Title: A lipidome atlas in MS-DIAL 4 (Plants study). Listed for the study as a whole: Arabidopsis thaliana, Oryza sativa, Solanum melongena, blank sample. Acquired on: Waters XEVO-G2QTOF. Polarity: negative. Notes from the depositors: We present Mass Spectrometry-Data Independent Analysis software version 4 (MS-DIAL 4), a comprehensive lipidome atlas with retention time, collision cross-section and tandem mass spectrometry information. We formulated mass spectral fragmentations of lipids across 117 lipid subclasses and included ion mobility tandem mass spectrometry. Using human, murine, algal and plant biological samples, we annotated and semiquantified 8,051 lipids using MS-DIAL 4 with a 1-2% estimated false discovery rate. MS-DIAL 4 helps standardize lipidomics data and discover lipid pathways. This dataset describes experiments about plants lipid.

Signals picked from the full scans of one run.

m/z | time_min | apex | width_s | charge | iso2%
865.6486 | 6.56 | 2.7e2 | 1 | - | -
770.6863 | 6.56 | 6.1e2 | 2 | - | -
615.5400 | 6.56 | 5.7e2 | 2 | - | -
689.5837 | 6.56 | 4.0e2 | 4 | - | -
195.8098 | 6.56 | 3.9e2 | 14 | - | -
617.5188 | 6.56 | 3.6e2 | 2 | - | -
900.7013 | 6.56 | 3.4e2 | 2 | - | -
137.0064 | 6.56 | 3.0e2 | 3 | - | -
156.9783 | 6.56 | 2.6e2 | 3 | - | -
915.7072 | 6.56 | 2.6e2 | 3 | - | -
937.5389 | 6.57 | 6.8e2 | 2 | 1 | -
845.7066 | 6.57 | 5.0e2 | 3 | - | -
986.7430 | 6.57 | 4.8e2 | 3 | - | -
985.7586 | 6.57 | 3.6e2 | 5 | - | -
547.5438 | 6.57 | 5.1e2 | 2 | 1 | -
144.9216 | 6.57 | 4.6e2 | 6 | - | -
1446.9250 | 6.57 | 3.7e2 | 2 | - | -
870.6292 | 6.57 | 3.5e2 | 3 | - | -
144.8802 | 6.58 | 5.4e2 | 7 | - | -
137.0371 | 6.58 | 4.5e2 | 2 | - | -
605.5624 | 6.58 | 3.6e2 | 2 | - | -
765.6194 | 6.58 | 3.5e2 | 3 | 1 | -
662.5724 | 6.58 | 3.4e2 | 3 | - | -
1129.7606 | 6.58 | 2.6e2 | 7 | - | -
1033.7872 | 6.59 | 6.4e2 | 5 | - | -
913.6984 | 6.59 | 5.3e2 | 3 | 1 | -
130.0413 | 6.59 | 2.7e2 | 3 | - | -
943.7129 | 6.60 | 5.0e2 | 3 | - | -
673.4791 | 6.60 | 4.3e2 | 3 | - | -
930.7273 | 6.60 | 3.9e2 | 4 | 1 | -
136.0518 | 6.60 | 3.8e2 | 8 | - | -
764.6217 | 6.61 | 7.9e2 | 4 | - | -
902.6784 | 6.61 | 6.1e2 | 6 | - | -
1019.7771 | 6.61 | 6.0e2 | 8 | - | -
693.4505 | 6.61 | 5.4e2 | 23 | - | -
615.5270 | 6.61 | 4.6e2 | 4 | - | -
669.4490 | 6.62 | 6.6e2 | 4 | - | -
197.8093 | 6.62 | 4.2e2 | 6 | - | -
255.8207 | 6.62 | 2.4e2 | 5 | - | -
697.4745 | 6.63 | 4.2e2 | 9 | - | -
199.8039 | 6.63 | 3.2e2 | 3 | - | -
451.4502 | 6.63 | 3.0e2 | 7 | - | -
706.4748 | 6.64 | 6.9e2 | 7 | - | -
629.5271 | 6.64 | 5.5e2 | 8 | - | -
943.7276 | 6.64 | 3.9e2 | 7 | - | -
582.4809 | 6.64 | 3.0e2 | 5 | - | -
1094.7724 | 6.65 | 5.1e2 | 6 | - | -
911.7011 | 6.65 | 4.5e2 | 4 | - | -
696.4727 | 6.65 | 4.0e2 | 8 | - | -
112.9850 | 6.66 | 2.6e2 | 6 | - | -
1020.7856 | 6.69 | 5.1e2 | 6 | - | -
938.5378 | 6.69 | 4.3e2 | 7 | - | -
730.6462 | 6.69 | 4.1e2 | 4 | - | -
670.4510 | 6.69 | 3.2e2 | 7 | - | -
855.6650 | 6.69 | 3.1e2 | 4 | - | -
925.7175 | 6.69 | 3.1e2 | 7 | - | -
127.0503 | 6.69 | 2.7e2 | 10 | - | -
800.6768 | 6.69 | 2.7e2 | 6 | - | -
937.5373 | 6.70 | 3.8e2 | 6 | - | -
144.9262 | 6.70 | 2.8e2 | 9 | - | -
890.7016 | 6.71 | 6.8e2 | 7 | - | -
866.6638 | 6.71 | 5.5e2 | 3 | - | -
939.6554 | 6.71 | 4.7e2 | 6 | 1 | -
987.7542 | 6.71 | 3.4e2 | 7 | - | -
931.7183 | 6.71 | 3.1e2 | 4 | - | -
201.9577 | 6.71 | 2.6e2 | 6 | - | -
322.7152 | 6.71 | 2.4e2 | 8 | - | -
159.9759 | 6.72 | 7.2e2 | 4 | - | -
137.0106 | 6.72 | 3.4e2 | 4 | - | -
799.6782 | 6.74 | 7.1e2 | 9 | - | -
926.7054 | 6.74 | 4.0e2 | 3 | - | -
742.6530 | 6.74 | 3.4e2 | 9 | - | -
946.6925 | 6.74 | 3.0e2 | 6 | - | -
1085.7762 | 6.74 | 2.8e2 | 3 | - | -
940.7218 | 6.75 | 4.9e2 | 7 | - | -
187.9393 | 6.75 | 3.0e2 | 5 | - | -
144.8760 | 6.76 | 3.4e2 | 5 | - | -
869.6912 | 6.76 | 7.2e2 | 5 | - | -
930.7102 | 6.76 | 4.8e2 | 7 | - | -
1105.7339 | 6.76 | 3.9e2 | 2 | - | -
957.7341 | 6.76 | 3.1e2 | 5 | - | -
224.8981 | 6.76 | 2.6e2 | 5 | - | -
148.0488 | 6.76 | 4.1e2 | 7 | - | -
110.0348 | 6.76 | 3.8e2 | 2 | - | -
255.8253 | 6.77 | 6.8e2 | 2 | - | -
931.6802 | 6.77 | 4.3e2 | 2 | - | -
204.9427 | 6.77 | 2.5e2 | 3 | - | -
956.7303 | 6.77 | 5.3e2 | 4 | 1 | -
101.9322 | 6.77 | 4.1e2 | 3 | - | -
591.5374 | 6.77 | 3.6e2 | 2 | - | -
1130.8161 | 6.77 | 3.0e2 | 3 | - | -
856.6909 | 6.78 | 2.8e2 | 6 | - | -
849.6040 | 6.78 | 3.2e2 | 2 | - | -
106.0376 | 6.78 | 2.6e2 | 3 | - | -
144.9246 | 6.78 | 2.5e2 | 2 | - | -
1444.9327 | 6.79 | 4.7e2 | 4 | - | -
101.9360 | 6.79 | 4.4e2 | 2 | - | -
1420.9602 | 6.79 | 2.5e2 | 3 | - | -
187.9434 | 6.79 | 3.8e2 | 2 | - | -
199.8046 | 6.79 | 3.6e2 | 2 | - | -
